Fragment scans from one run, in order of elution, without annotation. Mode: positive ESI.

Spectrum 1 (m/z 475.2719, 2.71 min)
84.0432 902
140.0798 612
177.1078 693
208.9870 742
213.0571 709
225.0547 999
228.8741 564
229.1571 645
275.0926 709
289.1154 645
305.1295 709
311.1937 612
315.0883 742
323.2212 661
330.7786 773
335.8320 629
339.2027 709
374.2662 564
399.2384 564
400.9420 757
416.2669 838
417.3638 935
418.2627 709
457.3077 629

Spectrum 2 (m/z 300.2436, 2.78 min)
111.0410 491
121.0649 466
149.9686 416
153.0499 408
155.1050 408
159.0806 433
162.9727 966
169.1102 449
176.0029 375
180.9833 915
181.0252 433
204.9623 375
223.0417 483
231.0714 424
237.2252 483
240.9887 682
242.9819 383
244.2118 433
257.2500 999
258.2558 682
264.2381 874
272.9290 441
274.1006 516
274.1270 500
280.9093 466
282.1194 383
283.1350 433
283.2567 399

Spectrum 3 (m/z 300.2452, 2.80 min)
121.1022 407
123.0435 328
132.0999 414
160.0887 364
162.9733 621
171.1269 407
178.1001 328
180.9826 542
182.9635 371
211.0617 556
223.9462 699
235.1629 364
239.0599 357
239.2357 792
239.2586 364
240.2488 335
240.9895 999
242.9893 371
256.8890 435
257.0932 392
257.2474 642
259.0272 342
261.2000 328
263.7371 335
275.3343 357
281.1297 392
288.1158 364
298.1457 764

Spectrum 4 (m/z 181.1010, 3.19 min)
101.0042 439
101.0263 259
103.0000 254
105.0717 264
107.0850 565
109.1021 317
115.0531 391
117.0725 365
118.8816 264
120.0627 301
129.0559 249
135.1165 999
137.0955 418
137.1314 238
141.9585 571
142.9738 275
145.0969 238
148.0892 243
152.9918 270
159.0095 338
159.9668 238
160.0292 280
162.9702 671
163.1100 619
164.9705 238
170.0622 254
173.0282 249
179.1411 259

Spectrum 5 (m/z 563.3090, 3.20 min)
173.1015 620
181.0825 861
187.1087 603
239.1738 706
277.1416 999
311.1154 706
344.9690 878
345.2093 655
347.2606 603
364.1596 724
427.1851 740
430.1350 620
436.4602 809
437.2338 637
477.2177 620
486.9917 672
488.1737 827
521.1743 620
561.2785 809

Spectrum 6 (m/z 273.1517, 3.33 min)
97.9677 201
109.0731 188
127.1124 210
135.0029 201
140.1139 245
142.0782 237
148.9891 193
155.1069 201
156.9753 188
158.9612 193
161.0976 364
163.0084 201
167.0602 250
168.0932 254
195.1359 193
209.0981 237
209.1873 188
214.1640 210
217.1228 188
222.0872 206
225.2179 201
228.0849 206
231.1751 999
237.1286 210
246.1172 223
248.9757 210
271.1878 811
273.1531 535

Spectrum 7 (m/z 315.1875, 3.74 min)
99.0814 382
107.0889 275
130.0726 396
131.0823 288
136.9783 342
157.1021 309
169.1030 275
181.1089 369
184.1099 322
187.0647 382
189.1307 268
220.9286 335
228.9747 282
229.1223 275
235.1679 322
235.9803 275
239.1653 644
247.0696 288
267.9657 349
273.1668 382
275.0546 275
277.0471 369
290.0656 275
290.2826 342
293.9557 302
295.2332 302
313.1781 309
313.2106 999

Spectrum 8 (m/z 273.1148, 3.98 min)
107.0836 482
111.0811 362
121.0651 379
135.0793 999
147.1168 431
149.0929 465
150.0957 379
158.9630 784
159.1211 465
173.0968 379
175.1069 362
195.0795 629
195.0989 491
199.1179 921
204.0862 388
211.1336 431
211.1524 370
214.9851 379
217.1350 422
225.1243 448
230.1079 353
233.0149 405
252.0296 422
253.1492 405
270.2797 370
271.1210 396
271.1506 707
271.2719 431

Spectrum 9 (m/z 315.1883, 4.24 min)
107.0807 266
118.0844 291
121.1070 285
123.0794 240
135.1146 342
137.1382 323
149.0690 335
154.9422 310
156.9952 310
161.0577 367
162.9751 335
190.1283 272
207.0339 266
223.0622 468
232.0778 253
233.1127 316
235.1467 253
237.1497 259
237.9287 304
240.9802 285
242.9179 316
248.9689 329
273.0322 266
277.1711 304
289.1177 266
313.1249 272
313.1762 563
313.2083 999

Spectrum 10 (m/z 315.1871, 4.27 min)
109.0979 188
116.9690 232
137.0951 198
149.0617 218
156.9551 228
161.0905 232
162.9776 277
167.1037 228
169.1006 193
170.9273 188
212.2054 277
223.0695 287
227.0459 193
232.9305 208
234.9454 198
237.1068 208
239.9280 237
256.9603 228
257.1740 198
257.9725 218
260.1569 188
272.2810 213
283.1129 218
295.1958 242
298.3015 213
299.0547 213
313.2086 999
313.2608 203

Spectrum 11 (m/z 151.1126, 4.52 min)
98.9887 152
108.0799 219
120.0800 105
134.0964 187
135.1057 999
136.1087 386
137.1105 172
149.1228 176

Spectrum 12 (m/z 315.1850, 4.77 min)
93.9300 397
109.1012 357
135.0782 278
137.0652 428
143.0823 286
177.8826 349
179.0683 301
183.1172 373
186.0777 325
189.0483 309
195.0795 404
202.8997 452
233.1003 341
233.2218 301
235.1311 294
239.1608 357
251.1715 333
254.9035 428
261.1815 278
261.2169 341
267.1945 762
313.1742 286
313.1819 254
313.2059 999

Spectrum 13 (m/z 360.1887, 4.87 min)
101.0234 439
105.0714 609
115.0436 670
128.0645 609
134.0971 487
152.0521 487
178.9352 597
179.0896 475
190.0730 463
213.1656 597
216.1394 475
220.8427 475
233.1094 548
243.0883 524
243.9361 475
261.1494 487
262.1570 512
271.1709 500
285.1456 585
285.1811 475
295.1959 512
315.8894 548
317.0186 500
328.2029 999
329.2128 487
333.1414 512
357.1833 634
358.2115 914

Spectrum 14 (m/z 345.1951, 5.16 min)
131.0865 242
143.0041 173
145.0963 189
159.0744 197
162.0134 205
167.1060 181
194.1028 197
207.2029 209
217.9898 230
245.1858 334
245.2188 250
257.1904 222
267.2274 177
268.8629 189
269.1870 185
270.1938 181
278.1863 189
280.1480 177
283.2642 189
284.2128 177
307.2599 290
327.2303 298
328.2392 709
329.1985 217
329.2571 189
341.2468 189
342.2695 330
343.2256 999

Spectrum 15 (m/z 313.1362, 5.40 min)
93.0699 813
107.9651 626
135.0759 779
168.0974 948
172.9096 694
181.1031 745
189.1194 897
204.9314 626
219.0777 728
219.0983 711
229.0781 999
229.1546 830
230.8959 677
230.9637 677
236.0841 728
247.1321 796
251.1998 762
254.9416 948
261.2169 626
273.1110 711
278.1790 745
284.9708 661
291.1548 711
295.2300 694
309.1351 728
309.1771 711
311.0752 677
311.1256 745

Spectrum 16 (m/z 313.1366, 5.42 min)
107.9631 445
111.0911 619
116.0511 445
121.1370 521
125.1336 456
149.0562 999
161.0949 565
161.1360 521
163.0761 434
171.0099 467
175.0357 478
177.0423 467
183.1765 434
187.0726 445
200.0019 489
211.9818 543
217.1264 489
242.1089 597
243.9454 532
244.2159 434
245.9604 554
247.2448 500
255.1451 587
257.0431 565
299.1931 478
305.1595 500
306.0883 532
311.1666 587

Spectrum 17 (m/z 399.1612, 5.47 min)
138.0688 592
146.0636 578
159.0831 605
173.0142 736
176.1246 578
182.9933 710
196.0590 592
207.1136 486
235.8915 473
247.1289 776
260.9315 486
263.9384 473
265.8298 605
271.1479 697
275.1206 539
317.1567 644
339.1501 539
347.2011 618
353.1750 999
354.1767 631
354.9377 526
365.1475 539
371.0308 539
383.2499 618
396.2254 486
396.3918 749
397.2719 815
397.3239 605

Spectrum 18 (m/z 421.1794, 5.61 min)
128.1520 432
139.1157 451
149.0180 375
179.0652 461
211.1535 384
230.0745 500
241.0382 375
244.2029 375
264.2225 423
286.1808 528
287.1512 394
291.1203 384
291.1508 403
308.8967 480
309.1835 384
326.2156 384
338.9553 384
343.2230 874
344.2243 394
356.9532 548
357.2465 442
360.2656 471
370.7044 451
373.1913 451
390.0342 538
390.2189 490
401.2274 739
419.2376 999

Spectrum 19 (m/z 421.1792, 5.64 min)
135.0061 265
137.0555 279
138.0146 353
147.9983 306
149.0199 299
155.1443 279
158.9648 272
223.0565 306
231.1471 333
246.0814 306
288.1601 279
290.9129 381
313.2026 347
314.8000 306
321.1485 999
325.2105 333
343.2266 686
344.2240 557
352.1380 326
373.7255 292
375.2350 285
376.8557 299
381.1909 326
418.2732 360
418.3017 333
419.2231 489
419.2520 408
419.3198 279

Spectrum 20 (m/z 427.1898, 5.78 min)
68.0381 50
142.0937 72
205.0794 65
226.9511 64
246.1475 64
270.2310 63
296.1537 85
307.2101 74
311.1605 52
340.1254 55
342.9498 59
347.2194 65
348.9235 60
356.1682 55
362.1608 60
367.2239 999
368.2297 169
368.8986 65
369.2469 56
370.2501 65
371.1535 87
372.1506 52
383.1523 53
386.8343 68
402.0255 60
403.0076 57
407.2693 61
425.3542 52

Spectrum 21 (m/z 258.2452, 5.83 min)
110.0990 584
131.9625 452
139.0174 500
153.1262 452
154.1276 433
159.1383 481
160.8802 452
161.1201 481
161.9825 405
165.0795 678
167.0952 650
168.1464 396
169.1931 424
184.9852 547
192.9617 547
194.0856 424
197.0828 424
201.1798 443
213.1480 415
213.1712 396
215.1385 415
218.0656 566
219.0099 443
219.1017 471
230.0718 518
232.9330 490
256.2596 999
256.2988 980

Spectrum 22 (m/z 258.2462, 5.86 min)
99.1204 298
106.0877 316
133.1103 258
135.1176 224
140.1154 316
142.0725 333
146.0396 298
175.9663 230
179.9668 235
203.0954 207
203.1805 207
216.9593 293
220.8930 253
226.1260 241
242.1058 430
243.1907 264
256.1314 207
256.2626 494
256.3015 999

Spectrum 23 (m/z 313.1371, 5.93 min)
90.9757 714
120.0463 928
130.0854 714
135.0433 839
137.0604 767
148.0518 875
159.1181 803
161.0947 910
171.0045 696
173.0612 892
196.9654 750
213.1682 714
224.1907 785
227.1172 731
247.0817 625
249.9144 660
252.8771 856
265.2426 714
274.0125 839
310.9042 803
311.1358 981
311.1618 553
311.1914 999
311.2271 839

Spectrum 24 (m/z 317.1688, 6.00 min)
121.0974 47
135.0018 48
135.1128 67
135.9863 63
149.0561 59
153.0548 48
153.0917 53
155.0703 54
155.1892 47
173.0979 60
184.9825 56
206.8873 46
230.0356 48
233.0363 56
248.9780 49
249.1664 66
251.0231 55
252.2100 52
259.2169 61
276.0422 46
278.1789 63
299.2094 54
299.8845 55
308.1945 49
315.1487 110
315.1936 304
315.2243 999
317.1716 53

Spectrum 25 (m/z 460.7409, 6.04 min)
161.1253 253
204.1063 289
222.1192 345
254.1386 324
271.1678 246
291.2349 295
293.2129 246
301.1352 289
327.1611 289
341.2014 281
389.1750 267
391.2672 401
395.0977 295
399.2247 317
401.2253 999
403.0403 310
403.2161 352
403.2440 289
408.6889 281
415.2117 302
422.2277 260
444.2362 338
445.2170 310
451.2301 310
452.3002 253
458.3553 267
458.7601 267
459.2296 338

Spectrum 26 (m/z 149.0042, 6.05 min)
93.0584 191
107.0737 155
118.0706 137
118.9653 133
120.0808 166
121.0275 292
130.9700 166
132.0036 184
133.9637 137
134.0950 335
135.1034 999

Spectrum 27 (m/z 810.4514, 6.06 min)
104.1148 806
149.0926 859
175.1019 631
177.9807 666
211.0614 982
244.1442 631
248.2169 614
252.9818 666
270.8498 964
302.1529 946
302.2151 684
376.2505 859
385.2421 684
386.2086 876
391.1911 876
391.9432 736
407.1692 789
411.3277 666
443.2255 648
445.2429 719
462.8477 684
601.7538 666
699.3913 929
714.8533 648
715.2205 999
762.8965 648
779.1970 736
808.4660 719

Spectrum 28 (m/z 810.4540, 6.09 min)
129.0616 660
147.0777 796
219.1276 864
289.9537 677
292.2386 728
301.1414 999
335.1161 644
371.1685 695
378.3258 779
387.2453 695
432.9293 762
445.2719 609
465.9091 762
469.9123 728
478.8754 762
482.9382 593
500.2551 762
523.2117 711
529.9609 627
530.2908 627
535.2745 880
535.3067 677
537.9158 830
608.8671 695
612.7622 644
734.1025 609
793.6442 931
794.5327 677

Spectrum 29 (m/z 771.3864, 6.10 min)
88.8642 516
131.0656 415
139.0056 449
158.9726 685
175.0961 539
213.0521 449
220.9489 505
226.9554 505
230.0054 527
287.1448 415
300.1912 494
302.1493 494
309.1979 438
332.9341 494
365.1321 505
366.8871 494
401.2200 516
427.2468 516
446.2613 426
461.2466 617
474.7693 516
500.8029 617
652.4376 426
685.3687 494
686.4016 460
719.8524 426
751.1629 505
767.5304 999

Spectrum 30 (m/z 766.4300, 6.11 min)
147.0834 532
165.1025 597
178.1161 597
220.9223 511
226.9464 630
235.1401 456
247.2101 999
270.1623 402
291.2420 576
301.1352 456
302.1560 413
304.1484 532
343.2079 467
361.1882 456
364.8622 445
371.1878 424
390.2509 434
437.8374 489
461.2220 532
461.2904 434
486.3027 434
491.9316 402
492.3112 521
493.9949 402
501.8812 380
689.4800 511
700.9180 467
750.4976 402

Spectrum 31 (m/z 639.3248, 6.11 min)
107.0860 618
129.9857 605
139.0713 591
147.9987 578
155.0703 526
193.0501 657
279.0557 710
280.8870 605
301.1451 802
301.9729 552
323.2097 684
327.2326 539
335.1268 999
336.1479 881
341.1685 486
359.1526 565
360.2849 578
361.1850 696
361.2281 684
362.2415 591
365.1777 789
373.9802 591
429.2193 591
521.0884 578
552.8566 526
592.2868 526
593.0135 631
636.4567 671

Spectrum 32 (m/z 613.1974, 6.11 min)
301.1405 249
302.1451 138
333.2005 45
335.1249 999
336.1279 320
611.3573 61

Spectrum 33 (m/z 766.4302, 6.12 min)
131.0701 591
133.0872 563
135.0087 563
159.1207 999
245.1900 774
247.2119 915
291.2327 830
313.1822 535
365.1892 647
369.0019 661
385.2353 760
398.8320 619
401.2041 605
430.9526 675
445.2553 675
467.9044 619
480.0041 718
492.8898 619
499.0454 774
521.3792 577
606.5519 605
628.0283 563
633.2355 577
685.3947 605
690.3843 704
730.8229 577
749.5190 661
751.4951 535

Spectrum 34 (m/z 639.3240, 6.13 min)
90.9777 487
135.0041 537
177.1109 512
201.1120 687
204.1060 549
212.1381 524
224.9363 712
229.0768 549
231.1295 537
245.1370 487
261.0367 475
271.1641 562
291.1682 612
333.1084 587
341.2090 475
347.1490 462
349.2136 624
353.2076 462
358.2067 612
360.0999 475
361.1844 999
381.1157 475
418.8848 612
542.7128 487
545.9528 500
603.3656 475
623.1606 574
637.3684 549

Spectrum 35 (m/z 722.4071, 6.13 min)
119.0859 153
160.0886 146
174.1074 163
229.1551 150
230.1102 137
247.2079 166
293.1682 166
301.1396 491
302.1418 264
309.2154 153
325.2130 192
341.2458 189
350.1625 169
360.2094 160
367.2347 231
370.2463 146
406.2701 150
427.2304 166
440.9366 156
443.5354 146
444.2104 150
445.2550 999
446.2520 351
447.8920 160
601.8561 163
684.3792 176
705.4857 306
716.1572 146

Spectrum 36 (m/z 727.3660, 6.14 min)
133.9817 239
258.0839 244
259.1175 244
274.1114 286
287.1548 255
301.1375 432
302.1481 442
325.1839 244
325.2126 323
326.2146 598
367.2269 281
368.2278 494
385.2278 343
414.2708 250
423.2130 276
428.2524 541
434.3300 250
445.2557 999
446.2605 525
446.3518 250
451.2336 260
456.9412 302
566.7266 250
642.3970 276
656.5408 260
666.2490 297
723.5025 307
724.5062 349

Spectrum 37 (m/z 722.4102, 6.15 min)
121.1040 137
134.0163 121
164.0838 121
259.1313 129
288.1539 126
300.1877 155
301.1359 498
302.1449 160
308.2119 206
309.2162 165
311.1675 155
325.2160 217
326.2218 209
357.1603 163
367.2231 390
369.2388 188
385.2318 139
386.2341 139
428.2557 142
429.2499 188
429.9080 157
441.2990 181
445.2548 999
445.3476 124
446.2603 209
462.9373 129
680.7732 170
705.4689 320

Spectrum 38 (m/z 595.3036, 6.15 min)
142.0629 356
169.0688 356
171.0628 296
200.0889 449
220.9430 423
245.0995 356
248.9779 339
274.1344 356
287.1447 372
314.1901 440
315.1573 322
315.1997 449
316.2251 406
316.9616 356
317.1171 390
317.1789 381
318.1105 999
333.2064 322
359.8242 440
378.9997 508
422.9224 313
442.2119 356
450.8321 339
509.2682 559
519.1006 466
528.1805 330
575.1569 339
593.1296 313

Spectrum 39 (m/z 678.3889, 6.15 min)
133.0803 289
145.0958 304
203.1830 304
205.0167 351
213.0869 335
243.9389 297
247.2051 445
254.9255 289
256.1088 297
273.2160 281
291.2342 539
301.1408 375
351.1759 312
379.2786 304
401.2244 811
402.2416 585
403.2314 281
457.0688 351
489.5686 289
532.9474 289
569.3683 429
589.8677 390
597.3165 429
617.0554 320
661.4462 999
661.5779 297
662.4426 297
676.1888 335

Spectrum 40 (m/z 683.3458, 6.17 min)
135.1151 355
165.0053 355
166.1319 376
183.1008 355
189.1630 348
211.1075 326
244.1316 319
273.1304 319
281.0604 319
292.2387 297
401.2289 999
402.2409 405
409.9040 507
419.2961 435
444.2438 311
445.2552 297
460.2438 493
597.3384 326
617.4212 391
617.7228 311
641.0560 355
663.5038 362
672.7108 326
675.2111 449
679.4819 948
680.4823 760
681.2538 463
681.4819 442

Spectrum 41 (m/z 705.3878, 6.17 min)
103.0535 92
131.0701 105
135.0018 107
135.0850 86
175.0993 131
218.9980 96
222.1425 90
243.9482 80
247.2027 111
252.9088 92
265.1681 84
309.1869 92
311.1218 84
367.2223 408
368.2257 152
369.2319 189
370.2439 137
425.8904 100
427.2427 999
428.2382 146
429.2570 185
429.7512 92
430.2645 142
479.0540 86
539.1489 90
621.7206 117
661.4141 82
678.1514 90

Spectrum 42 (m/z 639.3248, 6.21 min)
75.8918 420
132.0974 411
199.0975 476
215.0855 551
257.1418 411
261.0431 588
271.1478 532
285.2193 532
333.2026 476
353.1665 420
360.2245 532
365.1968 448
375.1990 476
386.2358 439
391.1949 457
400.8893 495
427.4114 439
436.8304 532
528.8028 448
553.3000 952
554.2955 616
593.1638 439
598.1857 513
603.2679 429
618.4227 588
635.4561 588
636.4667 999
637.2429 439

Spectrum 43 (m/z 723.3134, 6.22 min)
124.1227 66
133.1240 72
144.1004 74
150.0685 63
173.1320 63
201.1798 61
267.2072 65
271.1642 96
286.2250 66
301.1395 458
302.1400 137
307.2007 95
309.2184 189
325.2133 251
326.2156 92
327.1903 83
367.2233 420
368.2307 125
369.2432 82
385.2320 207
386.2414 64
427.2462 75
428.2488 195
444.2465 65
445.2562 999
446.2644 267
447.2625 84
448.2582 74

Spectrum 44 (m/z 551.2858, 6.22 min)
108.9951 506
112.0495 602
145.1151 643
156.0769 602
158.9651 657
173.0846 684
188.0726 794
215.1001 492
216.1012 561
232.0865 492
259.1336 534
270.2376 492
277.1377 506
301.1352 561
321.1631 561
326.8728 520
383.2264 725
429.2523 684
461.3888 506
465.2442 999
466.2441 588
467.1472 492
493.2875 506
507.2317 630
508.8195 534
520.2711 479
548.1642 602
549.2130 479

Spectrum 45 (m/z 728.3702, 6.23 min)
172.1228 390
205.0225 440
226.9506 370
239.0899 430
243.1377 440
291.1648 430
305.1743 430
306.1403 490
325.2091 749
327.1427 410
328.2006 450
331.1899 440
332.1938 390
336.2538 420
337.1045 420
367.2269 689
377.1889 390
406.8640 500
428.2428 410
429.2606 490
434.2845 390
445.2527 999
446.2586 749
451.2295 430
476.7964 430
491.8698 370
548.2527 470
664.9452 470

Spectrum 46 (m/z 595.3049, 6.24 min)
96.1258 308
111.0427 315
126.0701 370
127.0327 280
133.0871 356
158.9700 294
186.0829 328
199.0981 451
216.1010 315
221.1352 287
245.1368 287
271.1607 321
271.9772 308
289.1477 328
315.2000 999
317.2129 342
329.2442 287
330.9036 335
391.8365 301
394.8873 349
402.2049 342
413.6512 287
423.0941 294
509.2732 417
510.2702 533
512.1867 383
582.7266 370
591.6998 370

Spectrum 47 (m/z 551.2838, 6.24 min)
70.9744 874
127.0439 968
142.0580 749
155.0692 702
170.9758 687
171.0695 702
173.0795 718
186.0937 609
195.0208 733
199.0992 702
203.0638 702
257.1384 687
290.9337 562
291.8713 593
319.1547 609
327.2396 640
331.1700 609
356.8293 562
359.2052 578
383.1599 593
425.2088 702
465.2502 999
466.2440 843
480.2698 656
493.2916 562
548.8350 890
549.2593 609
551.2839 562

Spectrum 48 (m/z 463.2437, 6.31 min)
175.0326 281
182.8990 380
200.1059 388
211.1047 305
241.1158 454
252.9374 380
265.8784 503
268.0406 314
269.0127 322
281.8919 305
330.2527 322
333.2102 322
337.1595 999
338.1667 297
375.8658 372
377.1985 404
378.1790 355
381.1141 437
383.2304 305
384.1737 338
393.2562 305
395.1764 289
442.1954 710

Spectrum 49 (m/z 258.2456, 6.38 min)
99.1005 248
110.1095 280
125.0957 305
133.0988 242
134.9857 274
153.1238 223
155.0901 350
163.0379 229
171.1113 235
174.1337 248
175.9318 312
176.1536 254
198.1291 254
203.1760 235
215.0377 261
218.1126 235
231.2052 318
236.0871 337
239.1492 293
239.1761 242
240.1311 267
244.1908 331
244.8568 235
246.1445 280
246.9193 350
256.1886 223
256.2666 165
256.2982 999

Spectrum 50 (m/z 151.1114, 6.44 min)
88.0108 78
94.0707 112
107.0715 103
120.0790 149
121.0898 62
123.1026 78
134.0092 97
134.0966 227
135.1041 999
136.1090 62
137.0556 88
141.0116 76
148.1075 89
149.0656 78
149.1142 69

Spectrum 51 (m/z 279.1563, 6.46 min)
105.0732 277
135.1196 248
138.0966 260
149.0225 999
149.1263 198
180.9849 226
181.9634 248
205.0849 226
221.1173 254
231.1685 237
236.0500 198
238.1459 226
241.1989 243
259.1012 220
261.1521 305
277.1141 316
277.2036 203

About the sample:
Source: Cyanobacteria
Acquired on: maXis
Preparation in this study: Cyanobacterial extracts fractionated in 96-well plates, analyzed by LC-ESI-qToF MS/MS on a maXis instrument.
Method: LC-ESI-qToF MS/MS, maXis
Study: Cyanobacteria
